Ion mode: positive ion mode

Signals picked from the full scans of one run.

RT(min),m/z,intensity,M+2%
9.78,156.975,1.4e1,-
9.78,101.508,4.1e0,-
9.79,184.992,2.1e1,-
9.79,259.907,7.1e0,-
9.80,114.016,4.1e0,-
9.81,241.891,2.4e1,-
9.82,100.510,2.2e1,-
9.82,172.002,9.1e0,-
9.82,165.986,9.1e0,-
9.82,117.927,2.0e0,-
9.83,115.965,1.7e1,-
9.83,182.992,1.7e1,-
9.83,109.520,5.1e0,-
9.83,110.521,5.1e0,-
9.83,155.973,4.1e0,-
9.83,147.940,3.9e0,-
9.83,102.511,2.0e0,-
9.83,101.013,3.0e0,-
9.84,183.987,3.0e0,-
9.85,145.958,6.1e0,-
9.85,224.004,3.0e0,-
9.86,113.019,8.1e0,-
9.87,241.894,1.8e1,-
9.87,149.030,7.1e0,-
9.87,100.961,4.1e0,-
9.87,161.977,2.0e0,-
9.88,126.965,6.3e0,-
9.89,111.519,1.5e1,-
9.89,137.984,5.8e0,-
9.89,110.524,5.1e0,-
9.91,130.006,8.1e0,-
9.92,101.074,6.1e0,-
9.93,115.972,1.8e1,-
9.94,115.968,2.1e1,-
9.94,114.977,1.0e1,-
9.94,117.927,3.2e0,-
9.95,159.967,1.3e1,-
9.95,446.269,1.2e1,-
9.95,171.998,8.1e0,-
9.96,213.885,5.1e0,-
9.96,142.995,4.9e0,-
9.98,140.970,5.4e0,-
9.98,102.126,4.7e0,-
9.99,139.992,2.4e1,-
10.00,139.030,4.1e0,-
10.01,169.984,1.6e1,-
10.02,100.512,2.4e1,-
10.02,187.967,7.1e0,-
10.02,126.955,6.1e0,-
10.03,154.995,1.8e1,-
10.03,112.963,1.3e1,-
10.04,111.522,1.8e1,-
10.05,111.988,1.2e1,-
10.05,100.012,1.1e1,-
10.05,163.988,5.1e0,-
10.05,151.977,2.0e0,-
10.07,130.013,1.0e1,-
10.09,117.961,9.1e0,-
10.10,114.978,1.1e1,-
10.11,410.784,2.0e0,-
10.11,186.965,3.6e1,-
10.11,147.985,4.1e0,-
10.12,143.962,1.7e1,-
10.12,102.029,6.1e0,-
10.13,154.991,2.0e1,-
10.13,337.238,1.3e1,-
10.13,141.003,9.1e0,-
10.15,156.987,1.4e1,-
10.15,114.976,7.8e0,-
10.15,146.986,5.1e0,-
10.15,101.510,5.1e0,-
10.15,110.971,4.1e0,-
10.16,131.973,4.1e0,-
10.16,353.275,3.7e1,-
10.16,111.523,1.6e1,-
10.16,335.261,7.1e0,-
10.16,569.256,5.1e0,-
10.17,114.971,6.1e0,-
10.18,110.018,2.6e1,-
10.18,461.288,6.1e0,-
10.18,108.026,2.0e0,-
10.19,497.323,2.0e1,-
10.19,112.521,1.4e1,-
10.19,341.278,2.0e0,-
10.21,182.970,1.3e1,-
10.21,159.967,1.2e1,-
10.22,156.966,1.1e1,-
10.22,695.408,7.1e0,-
10.22,126.957,4.1e0,-
10.22,114.980,7.1e0,-
10.23,111.981,2.2e1,-
10.23,165.992,1.0e1,-
10.23,149.958,7.6e0,-
10.23,102.130,6.1e0,-
10.24,169.984,1.3e1,-
10.24,153.016,4.1e0,-
10.24,142.960,4.1e0,-
10.24,111.116,3.0e0,-
10.25,117.962,8.0e0,-
10.25,114.010,5.1e0,-
10.26,186.961,3.8e1,-
10.26,111.525,1.5e1,-
10.26,432.816,3.0e0,-
10.27,130.018,8.3e0,-
10.27,179.076,2.0e0,-
10.28,477.285,1.5e1,-
10.29,110.523,5.1e0,-
10.30,337.241,1.4e1,-
10.31,346.296,1.4e1,-
10.31,101.078,5.1e0,-
10.31,109.020,4.1e0,-
10.32,100.013,1.4e1,-
10.32,147.969,6.1e0,-
10.33,477.292,1.4e1,-
10.34,492.284,1.3e1,-
10.34,159.971,8.1e0,-
10.34,730.316,7.1e0,-
10.34,160.982,4.1e0,-
10.35,113.019,1.3e1,-
10.35,381.282,9.8e0,-
10.35,114.968,8.0e0,-
10.36,191.180,4.1e0,-
10.36,164.000,4.1e0,-
10.36,139.002,3.1e0,-
10.37,129.955,5.1e0,-
10.37,203.007,2.0e0,-
10.37,521.159,2.0e0,-
10.38,111.522,1.9e1,-
10.38,102.035,7.2e0,-
10.38,139.992,2.7e1,-
10.39,143.960,1.8e1,-
10.39,154.991,1.8e1,-
10.40,497.319,8.6e0,-
10.40,309.213,2.0e0,-
10.41,354.949,2.0e0,-
10.42,112.519,1.0e1,-
10.43,135.119,8.1e0,-
10.43,112.088,3.0e0,-
10.43,730.291,2.3e1,-
10.44,158.007,1.8e1,-
10.44,141.000,1.3e1,-
10.44,208.947,3.0e0,-
10.45,335.265,2.3e1,-
10.45,117.959,1.3e1,-
10.46,130.968,2.9e1,-
10.46,154.989,1.9e1,-
10.47,659.380,1.3e1,-
10.47,114.020,6.1e0,-
10.47,243.892,5.1e0,-
10.47,147.953,3.8e0,-
10.48,110.521,6.1e0,-
10.48,249.042,5.1e0,-
10.49,110.527,5.1e0,-
10.49,112.959,8.0e0,-
10.49,367.665,6.1e0,-
10.49,164.002,5.1e0,-
10.49,113.520,3.0e0,-
10.50,336.262,7.1e0,-
10.50,131.968,4.1e0,-
10.50,391.329,4.1e0,-
10.51,130.015,8.2e0,-
10.51,677.366,6.1e0,-
10.51,101.509,6.1e0,-
10.51,149.029,4.1e0,-
10.51,199.993,4.1e0,-
10.52,354.274,1.1e1,-
10.52,695.412,1.0e1,-
10.52,111.406,2.0e0,-
10.53,139.991,3.0e1,-
10.53,115.967,2.4e1,-
10.53,151.096,2.0e0,-
10.54,182.982,2.2e1,-
10.54,113.018,1.1e1,-
10.54,149.958,8.1e0,-
10.54,697.407,3.0e0,-
10.54,426.263,2.0e0,-
10.55,130.972,3.4e1,-
10.55,115.964,2.6e1,-
10.55,477.293,2.2e1,-
10.55,112.520,1.4e1,-
10.56,102.134,5.6e0,-
10.57,143.965,2.1e1,-
10.57,101.074,9.1e0,-
10.57,108.967,4.1e0,-
10.58,368.136,6.1e0,-
10.59,498.268,4.1e0,-
10.60,100.012,7.1e0,-
10.60,184.991,2.8e1,-
10.60,182.987,1.2e1,-
10.60,140.996,1.1e1,-
10.60,102.084,4.1e0,-
10.61,111.525,2.8e1,-
10.61,492.290,1.6e1,-
10.61,109.026,4.1e0,-
10.62,241.890,1.5e1,-
10.62,114.017,5.1e0,-
10.64,128.955,3.6e1,-
10.65,112.516,1.2e1,-
10.65,101.074,8.1e0,-
10.66,139.988,2.7e1,-
10.66,143.963,2.2e1,-
10.66,359.236,2.0e0,-
10.67,452.259,1.1e1,-
10.67,125.986,3.3e0,-
10.68,113.021,1.0e1,-
10.68,117.930,3.0e0,-
10.68,131.967,3.0e0,-
10.71,353.271,1.8e1,-
10.71,223.991,6.1e0,-
10.71,140.998,1.6e1,-
10.71,217.879,3.0e0,-
10.71,178.995,3.0e0,-
10.72,241.887,1.7e1,-
10.73,100.016,9.1e0,-
10.73,144.984,5.1e0,-
10.74,147.969,6.7e0,-
10.76,335.269,1.0e1,-
10.76,101.080,9.1e0,-
10.76,147.934,4.1e0,-
10.76,391.307,3.0e0,-
10.76,130.974,3.4e1,-
10.76,171.997,1.1e1,-
10.76,182.200,3.0e0,-
10.77,102.130,5.1e0,-
10.78,100.955,2.0e0,-
10.79,111.520,2.1e1,-
10.80,110.021,3.5e1,-
10.81,158.007,1.3e1,-
10.81,113.016,1.2e1,-
10.82,128.955,2.7e1,-
10.82,154.995,1.7e1,-
10.82,139.993,3.3e1,-
10.82,114.970,9.1e0,-
10.83,149.028,3.0e0,-
10.84,130.006,8.1e0,-
10.84,125.965,5.1e0,-
10.84,100.261,4.1e0,-
10.84,100.959,4.1e0,-
10.84,250.872,2.0e0,-
10.85,171.996,1.1e1,-
10.85,144.985,9.1e0,-
10.85,100.013,8.1e0,-
10.86,333.156,4.1e0,-
10.87,348.149,4.1e0,-
10.87,169.989,1.4e1,-
10.87,452.262,4.1e0,-
10.88,124.961,5.1e0,-
10.88,127.968,4.1e0,-
10.89,145.964,9.8e0,-
10.91,128.955,2.7e1,-
10.91,169.981,1.2e1,-
10.91,286.898,4.1e0,-
10.91,137.991,3.8e0,-
10.92,158.010,1.6e1,-
10.92,102.096,3.0e0,-
10.93,494.331,7.1e0,-
10.93,155.968,3.0e0,-
10.93,159.974,8.1e0,-
10.93,122.964,2.0e0,-
10.94,130.972,2.6e1,-
10.94,303.896,1.0e1,-
10.95,469.245,1.6e1,-
10.95,112.520,1.4e1,-
10.95,100.024,8.1e0,-
10.98,130.966,2.6e1,-
10.98,141.004,1.3e1,-
10.98,241.896,1.8e1,-
10.98,101.073,5.1e0,-
10.99,124.953,4.1e0,-
11.00,102.130,4.4e0,-
11.01,469.256,1.1e1,-
11.02,428.895,3.0e0,-
11.03,139.991,3.5e1,-
11.03,130.972,2.7e1,-
11.03,101.012,4.1e0,-
11.04,100.511,3.4e1,-
11.04,111.522,2.4e1,-
11.04,505.253,2.0e1,-
11.05,184.987,2.0e1,-
11.05,178.998,5.1e0,-
11.06,114.016,5.1e0,-
11.06,108.962,3.0e0,-
11.08,153.988,8.1e0,-
11.09,112.960,1.3e1,-
11.09,129.961,4.1e0,-
11.10,158.005,1.5e1,-
11.10,288.131,4.1e0,-
11.10,103.966,2.0e0,-
11.12,635.216,1.0e1,-
11.12,114.976,7.1e0,-
11.12,122.965,5.1e0,-
11.14,165.991,1.1e1,-
11.14,100.013,8.1e0,-
11.14,412.221,7.1e0,-
11.14,110.521,7.1e0,-
11.15,128.955,3.1e1,-
11.15,113.016,1.4e1,-
11.15,169.981,1.1e1,-
11.15,113.525,3.0e0,-
11.15,207.029,3.0e0,-
11.15,620.290,4.1e0,-
11.16,558.175,1.0e1,-
11.16,102.095,3.1e0,-
11.18,618.262,3.0e0,-
11.19,115.970,2.0e1,-
11.19,243.888,9.1e0,-
11.20,130.972,2.4e1,-
11.21,100.512,3.3e1,-
11.22,169.979,8.1e0,-
11.22,163.999,7.1e0,-
11.22,242.882,7.1e0,-
11.23,114.979,4.7e0,-
11.24,101.518,3.0e0,-
11.24,599.139,2.0e0,-
11.25,110.524,5.4e0,-
11.25,102.017,5.1e0,-
11.25,143.000,4.1e0,-
11.26,100.012,9.1e0,-
11.26,579.301,3.0e1,-
11.26,100.509,2.3e1,-
11.26,112.519,1.5e1,-
11.27,277.220,1.4e1,-
11.28,114.010,3.0e0,-
11.29,159.969,1.3e1,-
11.29,561.186,1.2e1,-
11.29,469.132,7.7e0,-
11.30,336.268,1.5e1,-
11.30,172.001,7.1e0,-
11.30,521.997,6.1e0,-
11.31,128.957,3.2e1,-
11.31,334.256,2.3e1,-
11.31,523.295,1.8e1,-
11.31,303.895,7.1e0,-
11.31,153.967,3.0e0,-
11.31,505.264,2.7e1,-
11.31,130.968,2.3e1,-
11.31,147.944,5.1e0,-
11.31,178.992,5.1e0,-
11.32,469.118,5.1e0,-
11.34,469.240,3.1e1,-
11.34,159.959,7.1e0,-
11.34,139.021,5.1e0,-
11.34,536.333,3.0e0,-
11.35,241.891,2.3e1,-
11.36,563.203,8.1e0,-
11.36,102.091,3.3e0,-
11.36,110.950,2.0e0,-
11.37,182.976,1.9e1,-
11.37,100.010,7.1e0,-
11.37,102.512,3.0e0,-
11.37,113.017,2.4e1,-
11.37,158.002,1.4e1,-
11.38,784.093,2.0e0,-
11.39,115.968,2.3e1,-
11.39,172.002,8.1e0,-
11.39,122.963,3.0e0,-
11.40,112.973,9.1e0,-
11.40,354.281,7.1e0,-
11.40,291.258,3.0e0,-
11.41,184.993,2.1e1,-
11.41,633.208,1.8e1,-
11.41,111.985,1.5e1,-
11.41,153.988,1.0e1,-
11.42,452.243,2.4e1,-
11.42,635.217,1.8e1,-
11.42,101.508,7.1e0,-
11.42,581.299,6.1e0,-
11.42,117.957,9.1e0,-
11.42,236.945,3.0e0,-
11.43,139.991,3.6e1,-
11.43,101.072,1.0e1,-
11.43,149.026,4.1e0,-
11.45,333.246,2.5e1,-
11.45,114.012,6.0e0,-
11.46,471.187,8.1e0,-
11.46,181.988,4.1e0,-
11.46,171.159,3.0e0,-
11.46,131.536,2.0e0,-
11.47,115.967,2.4e1,-
11.47,537.307,2.0e1,-
11.48,241.893,1.5e1,-
11.48,635.206,1.1e1,-
11.48,102.037,7.2e0,-
11.48,139.025,2.0e0,-
11.49,336.273,1.1e1,-
11.49,112.964,7.1e0,-
11.49,245.872,4.1e0,-
11.49,500.264,2.0e0,-
11.51,128.955,2.9e1,-
11.51,597.303,1.2e1,-
11.51,112.515,9.1e0,-
11.51,102.135,7.1e0,-
11.51,259.909,3.0e0,-
11.52,527.259,6.1e0,-
11.53,258.885,9.1e0,-
11.53,166.000,7.1e0,-
11.53,506.310,4.1e0,-
11.53,117.966,8.3e0,-
11.53,635.223,6.1e0,-
11.53,261.249,4.1e0,-
